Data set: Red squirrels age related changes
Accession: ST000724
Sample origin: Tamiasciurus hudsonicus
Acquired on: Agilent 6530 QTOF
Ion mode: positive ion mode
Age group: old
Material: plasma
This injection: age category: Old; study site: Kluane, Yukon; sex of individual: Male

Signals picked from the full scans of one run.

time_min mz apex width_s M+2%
1.04 451.010 3.2e3 5 -
1.05 166.067 1.1e4 10 -
1.05 429.029 7.5e3 4 -
1.05 157.015 6.0e3 3 -
1.05 407.045 3.3e3 3 -
1.05 111.009 3.2e3 5 -
1.06 139.005 9.0e3 5 -
1.06 114.063 3.9e3 10 -
1.06 334.969 3.5e3 6 -
1.07 273.085 3.6e3 6 -
1.07 197.989 3.5e3 5 -
1.07 270.095 3.2e3 5 -
1.11 175.006 1.6e4 4 -
1.12 123.056 1.4e4 6 -
1.14 203.183 3.9e3 10 -
1.14 101.026 3.3e3 5 -
1.14 226.062 2.9e3 5 -
1.15 143.034 7.7e3 14 -
1.16 427.112 1.6e4 9 5
1.16 172.043 1.5e4 8 -
1.16 210.044 3.9e3 7 -
1.17 208.068 3.4e3 6 -
1.20 158.156 8.2e3 8 -
1.20 141.962 6.1e3 9 -
1.22 84.047 9.2e3 6 -
1.22 141.068 4.1e3 11 -
1.22 172.121 3.3e3 6 -
1.22 259.098 2.8e3 3 -
1.23 292.078 4.6e3 6 -
1.25 116.069 5.2e3 10 -
1.26 192.070 4.3e3 5 -
1.26 148.095 4.2e3 4 -
1.27 114.058 3.4e3 7 -
1.28 233.111 3.3e3 6 -
1.29 154.046 1.8e4 7 -
1.29 204.128 8.6e3 3 -
1.29 162.111 5.3e3 16 -
1.29 147.002 3.1e3 6 -
1.29 223.021 2.8e3 6 -
1.30 160.098 1.3e4 10 -
